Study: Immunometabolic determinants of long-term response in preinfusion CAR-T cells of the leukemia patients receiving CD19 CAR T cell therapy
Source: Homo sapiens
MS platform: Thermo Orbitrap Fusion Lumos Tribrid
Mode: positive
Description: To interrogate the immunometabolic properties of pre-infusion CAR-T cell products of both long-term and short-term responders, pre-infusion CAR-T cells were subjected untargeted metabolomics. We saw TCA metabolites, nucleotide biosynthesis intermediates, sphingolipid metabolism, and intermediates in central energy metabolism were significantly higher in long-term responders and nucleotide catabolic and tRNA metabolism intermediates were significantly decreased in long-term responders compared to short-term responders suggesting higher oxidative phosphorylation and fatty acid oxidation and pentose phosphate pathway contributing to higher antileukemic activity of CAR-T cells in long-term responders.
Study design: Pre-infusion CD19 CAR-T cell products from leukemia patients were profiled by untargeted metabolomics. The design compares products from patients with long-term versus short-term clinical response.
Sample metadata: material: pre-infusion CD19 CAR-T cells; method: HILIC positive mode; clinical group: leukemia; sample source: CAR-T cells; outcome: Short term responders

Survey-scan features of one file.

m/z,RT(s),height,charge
147.1129,548,5.5e5,1
96.0443,548,5.2e5,-
83.0603,548,4.2e5,-
630.0705,548,3.0e5,1
138.0549,548,2.9e5,1
204.0866,548,2.8e5,-
97.0760,548,2.5e5,-
142.9481,548,1.9e5,-
130.0862,548,1.9e5,-
186.0762,548,1.9e5,-
426.9914,548,1.8e5,-
144.0656,548,1.2e5,-
405.0096,548,1.1e5,-
104.9923,548,9.5e4,-
357.0558,548,9.3e4,-
447.0677,548,4.9e5,1
324.0593,548,4.6e5,1
246.1562,548,3.1e5,1
112.0505,548,2.3e5,-
346.0411,548,1.8e5,-
98.0712,551,1.0e6,-
96.0443,551,3.3e5,-
164.0083,551,2.2e5,-
283.0190,551,1.4e5,-
123.0553,551,4.7e5,-
90.0913,551,4.3e5,-
428.0367,551,3.6e5,1
165.0509,551,1.6e5,-
293.9075,551,1.4e5,-
289.9807,551,1.1e5,-
137.0709,554,9.1e4,-
277.1031,555,4.1e5,1
83.0603,555,3.9e5,-
129.1022,555,3.2e5,-
124.0869,555,9.2e5,-
405.0096,555,7.6e5,1
87.0917,555,5.6e5,-
96.0443,555,4.1e5,-
584.0885,555,2.0e5,1
426.9915,555,1.6e5,-
100.0631,555,1.2e5,-
589.0441,556,1.5e5,-
422.0363,556,9.3e4,-
96.0443,560,2.6e5,-
98.0712,561,8.7e5,-
252.0197,564,9.4e5,-
124.0524,564,9.3e5,-
206.0553,564,9.3e5,-
152.0473,564,6.4e5,1
228.0198,564,6.1e5,-
139.9879,564,5.4e5,-
96.0443,564,5.4e5,-
83.0603,564,5.3e5,1
210.9931,564,5.2e5,-
399.1445,564,3.3e5,1
229.0039,564,2.9e5,-
291.1301,564,2.1e5,-
326.0143,564,1.9e5,-
203.2199,564,1.7e5,-
241.0312,564,1.6e5,-
124.9998,564,1.4e5,-
367.1393,564,1.1e5,-
144.9823,564,1.1e5,-
286.0870,564,1.1e5,-
155.9743,564,1.1e5,-
298.0528,564,1.1e5,-
86.0964,564,1.1e5,-
193.0640,564,1.0e5,-
217.1048,565,1.4e5,-
83.0603,568,4.9e5,-
199.9991,568,1.3e5,-
406.1457,568,1.1e5,-
90.0913,568,5.2e5,-
262.0508,569,1.0e6,-
130.1590,569,9.8e5,-
252.0198,569,9.0e5,1
87.0917,569,7.0e5,-
228.0198,569,5.8e5,-
142.9481,569,4.9e5,-
210.9931,569,4.8e5,-
229.0038,569,3.4e5,-
156.0768,569,3.4e5,-
262.9070,569,3.0e5,-
444.0317,569,2.7e5,-
428.0367,569,2.4e5,-
399.1445,569,2.2e5,-
122.0812,569,2.2e5,-
202.9942,569,1.9e5,-
123.0804,569,1.9e5,-
154.0444,569,1.8e5,-
324.9283,569,1.8e5,-
326.0142,569,1.8e5,-
288.2535,569,1.6e5,-
104.9923,569,1.6e5,-
155.9743,569,1.6e5,-
348.0703,569,1.5e5,-
175.0013,569,1.5e5,-
304.0324,569,1.4e5,-
148.0606,569,1.4e5,-
508.0027,569,1.4e5,-
